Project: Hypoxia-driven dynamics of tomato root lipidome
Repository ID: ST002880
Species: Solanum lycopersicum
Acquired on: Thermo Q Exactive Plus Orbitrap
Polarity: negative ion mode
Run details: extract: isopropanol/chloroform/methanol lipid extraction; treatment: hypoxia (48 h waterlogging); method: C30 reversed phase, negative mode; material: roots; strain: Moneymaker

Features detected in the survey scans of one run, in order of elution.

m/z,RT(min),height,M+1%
116.919,11.76,2.6e5,-
935.520,11.78,6.8e4,75
742.548,11.80,6.2e5,43
985.610,11.80,5.6e5,62
117.935,11.80,1.8e5,-
856.525,11.80,7.8e4,60
959.595,11.82,4.6e5,55
719.487,11.83,2.2e5,38
951.234,11.83,1.8e5,-
121.028,11.83,1.7e5,-
669.450,11.84,4.4e5,-
578.419,11.84,1.4e5,33
954.233,11.84,7.8e4,-
112.980,11.84,6.9e4,-
113.023,11.85,9.4e4,-
117.935,11.86,2.1e5,-
741.471,11.86,1.5e5,-
112.988,11.87,7.1e4,-
113.987,11.88,2.4e5,-
670.454,11.90,1.9e5,-
814.561,11.90,7.2e4,55
715.456,11.90,6.6e4,-
113.987,11.91,2.6e5,-
840.545,11.91,1.7e5,46
784.513,11.91,1.6e5,55
112.981,11.91,7.3e4,-
726.550,11.92,1.4e5,43
146.922,11.92,1.1e5,-
112.945,11.92,7.5e4,-
886.535,11.93,3.1e5,60
112.980,11.93,7.3e4,-
767.531,11.95,1.9e5,51
758.498,11.96,3.8e5,41
789.548,11.96,3.5e5,29
859.534,11.96,3.1e5,59
145.922,11.96,2.7e5,11
117.935,11.96,2.3e5,-
146.922,11.96,1.1e5,-
116.919,11.98,3.6e5,-
497.346,11.99,1.0e5,27
113.023,11.99,1.0e5,-
145.049,12.00,1.9e5,-
429.358,12.01,1.9e5,-
134.893,12.02,1.4e5,-
483.278,12.03,6.6e4,-
951.234,12.05,2.9e5,89
145.049,12.06,1.5e5,-
605.498,12.07,1.0e5,20
604.495,12.09,2.7e5,-
136.890,12.12,1.1e5,-
146.922,12.12,1.1e5,-
134.893,12.15,3.3e5,-
146.922,12.19,9.2e4,-
760.557,12.23,8.3e4,48
831.530,12.24,1.1e5,45
116.919,12.25,2.7e5,-
845.428,12.26,1.6e5,59
117.935,12.27,2.2e5,-
146.922,12.27,1.0e5,-
767.531,12.27,7.2e4,-
598.505,12.28,3.9e5,45
782.638,12.30,4.8e5,52
742.503,12.30,3.9e5,46
146.922,12.30,1.2e5,-
112.980,12.30,7.1e4,-
595.421,12.31,5.2e5,39
117.935,12.31,2.4e5,-
666.492,12.32,9.6e4,45
519.330,12.34,8.3e4,30
753.541,12.36,4.3e5,43
596.489,12.38,2.8e5,35
664.477,12.38,1.7e5,40
710.466,12.38,1.7e5,61
756.518,12.40,1.1e5,41
116.919,12.41,4.1e5,-
231.931,12.41,1.5e5,-
771.518,12.41,1.4e5,-
146.922,12.41,1.1e5,-
112.980,12.41,9.3e4,-
835.558,12.41,7.9e4,50
850.543,12.42,1.1e5,29
849.540,12.44,4.8e5,-
101.932,12.46,9.4e4,-
112.981,12.47,8.6e4,-
158.990,12.47,7.2e4,-
756.563,12.47,1.3e5,37
707.487,12.48,1.2e5,43
973.610,12.51,2.5e5,53
859.534,12.53,3.2e5,52
112.981,12.54,9.6e4,-
776.545,12.55,1.7e5,55
112.980,12.55,1.1e5,-
709.399,12.57,1.4e5,52
113.987,12.58,4.1e5,-
595.421,12.58,2.6e5,38
112.946,12.60,1.1e5,-
116.919,12.61,5.7e5,-
113.023,12.61,2.0e5,-
117.935,12.63,3.5e5,-
101.932,12.63,1.4e5,-
145.922,12.64,4.8e5,12
156.980,12.64,4.5e5,-
117.927,12.64,3.2e5,-
258.901,12.64,3.2e5,-
226.978,12.64,2.8e5,-
113.925,12.64,2.8e5,-
772.513,12.64,2.7e5,-
142.928,12.64,2.3e5,-
683.466,12.64,2.0e5,45
117.918,12.64,1.6e5,-
222.878,12.64,1.6e5,-
764.523,12.64,1.4e5,-
786.573,12.64,1.4e5,45
131.914,12.64,1.0e5,14
130.928,12.64,9.2e4,-
136.890,12.64,8.2e4,-
781.547,12.64,8.0e4,52
439.252,12.64,6.6e4,23
134.893,12.66,2.6e5,-
133.922,12.66,2.3e5,-
114.933,12.66,1.4e5,-
200.858,12.66,1.1e5,-
160.917,12.66,1.1e5,-
739.541,12.66,9.9e4,-
259.901,12.66,7.1e4,-
112.988,12.67,1.3e5,-
114.988,12.68,9.6e4,-
773.515,12.70,1.2e5,-
112.981,12.70,1.1e5,-
112.946,12.71,1.3e5,-
116.919,12.72,6.1e5,-
752.523,12.72,5.7e5,43
212.910,12.72,4.7e5,-
117.935,12.72,3.4e5,-
189.920,12.72,2.8e5,-
145.049,12.72,2.2e5,-
142.928,12.72,1.9e5,-
793.514,12.72,1.9e5,54
145.930,12.72,1.3e5,-
118.923,12.72,1.2e5,-
138.018,12.72,1.1e5,-
567.426,12.72,9.6e4,49
663.409,12.72,8.1e4,-
149.936,12.73,3.7e5,3
784.513,12.73,2.6e5,54
113.023,12.73,1.8e5,-
112.980,12.73,1.4e5,-
103.039,12.73,1.1e5,-
112.987,12.73,1.1e5,-
681.420,12.73,8.0e4,43
433.369,12.73,7.5e4,-
121.028,12.76,1.9e5,-
146.922,12.76,1.2e5,-
774.573,12.76,7.0e4,52
248.960,12.77,8.2e4,-
764.545,12.78,1.6e5,45
116.920,12.80,1.8e5,-
116.919,12.83,2.0e5,-
113.023,12.86,8.0e4,-
132.922,12.90,5.0e5,-
100.932,12.90,2.7e5,-
475.379,12.91,8.3e4,-
132.922,12.93,4.2e5,-
100.932,12.96,2.3e5,-
756.518,12.97,8.4e4,-
733.503,13.01,8.9e4,45
116.927,13.03,6.2e5,-
689.495,13.05,1.4e5,23
891.544,13.05,9.8e4,59
100.932,13.07,2.8e5,-
688.492,13.09,4.1e5,-
100.932,13.11,3.4e5,-
786.529,13.13,5.5e5,46
132.922,13.18,5.8e5,-
790.560,13.18,3.1e5,51
116.919,13.18,1.9e5,-
159.974,13.21,3.5e5,-
397.368,13.22,4.6e5,29
113.023,13.22,1.3e5,-
529.531,13.22,8.0e4,49
565.510,13.22,7.7e4,44
574.532,13.23,4.7e5,-
642.520,13.23,1.3e5,-
592.529,13.23,1.0e5,46
116.919,13.24,2.4e5,-
117.935,13.24,1.5e5,-
100.932,13.25,4.6e5,-
113.987,13.25,2.8e5,-
668.508,13.25,6.6e4,37
987.626,13.27,2.1e5,61
600.521,13.27,1.4e5,42
717.471,13.27,2.0e5,48
116.919,13.29,2.8e5,-
145.049,13.29,2.2e5,-
117.935,13.29,2.0e5,-
100.932,13.30,5.4e5,-
697.481,13.30,1.5e5,46
226.978,13.30,1.1e5,-
786.573,13.30,1.0e5,46
158.990,13.30,7.2e4,-
812.545,13.31,6.9e4,44
116.919,13.32,2.8e5,-
112.988,13.32,9.2e4,-
580.494,13.33,2.2e5,35
648.482,13.34,7.4e4,42
116.920,13.36,3.0e5,-
145.049,13.36,1.8e5,12
117.918,13.36,8.5e4,-
112.944,13.36,7.3e4,-
116.919,13.39,2.8e5,-
807.530,13.42,1.1e5,43
113.023,13.42,9.3e4,-
863.437,13.42,7.1e4,61
224.880,13.44,6.9e4,-
100.932,13.45,5.8e5,-
797.604,13.45,4.9e5,45
116.919,13.45,3.5e5,-
113.987,13.45,2.1e5,-
861.550,13.45,1.5e5,-
222.878,13.45,1.3e5,-
134.893,13.45,1.3e5,-
220.877,13.45,9.3e4,-
116.919,13.46,3.0e5,-
117.935,13.46,1.8e5,-
113.023,13.47,7.6e4,-
854.592,13.49,1.2e5,62
117.935,13.51,1.8e5,-
714.455,13.51,8.1e4,39
146.922,13.52,1.1e5,-
100.932,13.53,5.7e5,-
116.919,13.54,3.0e5,-
814.434,13.54,9.9e4,60
219.878,13.54,9.3e4,-
146.922,13.54,7.6e4,-
100.932,13.56,5.0e5,-
216.879,13.56,8.4e4,-
116.919,13.60,2.8e5,-
748.521,13.60,2.4e5,28
113.023,13.60,9.8e4,-
112.980,13.62,7.0e4,-
116.919,13.65,2.3e5,-
747.518,13.65,5.1e5,-
146.922,13.65,1.2e5,-
116.919,13.71,1.9e5,-
774.537,13.72,2.3e5,-
702.508,13.72,1.3e5,56
113.023,13.72,9.1e4,-
773.534,13.75,5.0e5,-
861.550,13.79,4.8e5,50
116.919,13.79,2.2e5,-
975.626,13.80,3.0e5,58
145.049,13.81,1.8e5,-
116.919,13.84,3.6e5,-
113.987,13.84,2.5e5,-
112.980,13.84,7.7e4,-
113.023,13.85,1.2e5,-
800.545,13.85,8.1e4,59
987.626,13.86,1.1e5,59
136.890,13.86,7.6e4,-
116.919,13.87,3.8e5,-
134.893,13.87,2.9e5,-
117.935,13.87,2.8e5,-
145.922,13.87,2.5e5,-
117.918,13.87,1.0e5,-
130.928,13.93,7.1e4,-
849.550,13.94,3.7e5,51
112.980,13.94,1.1e5,-
158.990,13.94,6.6e4,-
113.987,13.95,3.6e5,-
112.946,13.95,9.4e4,-
146.922,13.96,9.9e4,-
133.922,13.97,1.7e5,-
112.980,13.99,1.1e5,-
708.545,13.99,9.3e4,-
837.573,13.99,7.8e4,50
116.919,14.02,4.6e5,-
103.039,14.02,1.1e5,-
113.987,14.03,4.7e5,-
766.539,14.03,3.1e5,46
112.945,14.03,1.3e5,-
226.978,14.04,2.7e5,5
158.990,14.04,7.9e4,-
112.989,14.04,6.7e4,-
786.529,14.04,4.7e5,47
685.481,14.04,3.1e5,40
112.980,14.04,1.3e5,-
112.987,14.04,1.1e5,-
160.917,14.04,8.4e4,-
130.928,14.04,8.2e4,-
212.910,14.05,4.6e5,-
117.935,14.05,2.9e5,-
116.919,14.08,5.1e5,-
145.922,14.08,3.8e5,-
156.980,14.08,3.2e5,-
117.927,14.08,2.8e5,-
258.901,14.08,1.3e5,-
594.510,14.08,6.7e4,-
112.980,14.12,1.1e5,-
147.920,14.12,8.1e4,-
112.946,14.13,1.1e5,-
145.049,14.15,1.9e5,-
113.023,14.15,1.4e5,-
447.384,14.18,1.5e5,39
112.980,14.18,1.1e5,-
735.518,14.22,5.0e5,48
451.416,14.22,9.4e4,33
116.919,14.22,3.9e5,-
146.922,14.24,1.1e5,-
113.024,14.25,7.7e4,-
954.659,14.30,1.4e5,51
113.023,14.31,1.3e5,-
112.980,14.31,1.1e5,-
117.935,14.32,2.1e5,-
116.919,14.33,3.6e5,-
567.382,14.33,1.6e5,39
773.534,14.33,1.5e5,50
778.560,14.33,1.2e5,43
702.508,14.34,5.9e5,43
112.980,14.34,1.0e5,-
766.539,14.34,7.3e4,57
113.987,14.38,4.0e5,-
226.978,14.38,1.6e5,6
112.980,14.40,1.3e5,-
158.990,14.40,9.4e4,-
145.049,14.41,2.1e5,-
113.023,14.41,1.7e5,-
754.539,14.42,4.4e5,46
112.988,14.42,1.3e5,-
146.922,14.42,1.2e5,-
650.498,14.42,8.5e4,41
582.510,14.42,8.0e4,46
799.558,14.43,3.2e5,53
761.534,14.43,2.5e5,-
112.945,14.46,1.3e5,-
112.980,14.46,1.2e5,-
762.537,14.46,1.2e5,-
842.591,14.50,2.2e5,50
431.353,14.50,2.1e5,-
112.980,14.50,1.1e5,-
116.919,14.50,2.2e5,-
601.343,14.50,1.5e5,37
432.356,14.52,6.6e4,-
113.023,14.52,1.4e5,-
145.049,14.54,1.8e5,-
807.585,14.54,1.1e5,20
603.340,14.54,9.4e4,36
112.944,14.54,9.1e4,-
116.919,14.56,2.6e5,-
806.582,14.57,4.8e5,-
113.987,14.57,3.2e5,-
113.024,14.57,8.3e4,-
113.987,14.61,3.5e5,-
825.573,14.61,3.0e5,53
963.626,14.61,2.6e5,52
637.468,14.61,9.6e4,45
705.456,14.62,1.0e5,36
893.560,14.62,6.6e4,45
113.987,14.63,4.5e5,-
293.176,14.63,2.3e5,18
128.034,14.63,1.6e5,-
112.998,14.63,1.5e5,-
137.023,14.63,1.4e5,-
201.113,14.63,1.3e5,-
185.081,14.63,1.2e5,-
129.018,14.63,1.1e5,-
171.065,14.63,1.0e5,-
165.018,14.63,9.4e4,-
143.034,14.63,8.4e4,-
157.049,14.63,8.3e4,-
112.980,14.66,1.3e5,-
100.932,14.68,5.4e5,-
117.935,14.68,1.9e5,-
116.919,14.69,2.7e5,-
248.960,14.70,1.8e5,5
112.980,14.70,1.2e5,-
112.981,14.73,1.1e5,-
533.294,14.74,7.9e4,-
116.919,14.75,3.0e5,-
479.374,14.77,2.4e5,34
433.400,14.78,8.0e4,33
112.946,14.80,1.2e5,-
116.919,14.81,3.7e5,-
989.642,14.82,2.1e5,62
113.024,14.82,1.2e5,-
112.946,14.82,1.1e5,-
146.922,14.82,1.1e5,-
113.023,14.86,1.8e5,-
690.508,14.86,1.3e5,-
113.987,14.89,4.6e5,-
133.922,14.89,1.9e5,-
112.990,14.89,7.0e4,-
593.351,14.90,3.4e5,44
112.945,14.90,1.5e5,-
130.928,14.90,1.0e5,-
116.919,14.91,5.8e5,10
145.922,14.91,4.9e5,-
117.935,14.91,3.8e5,-
812.545,14.91,3.4e5,54
142.928,14.91,2.1e5,-
112.988,14.91,1.5e5,-
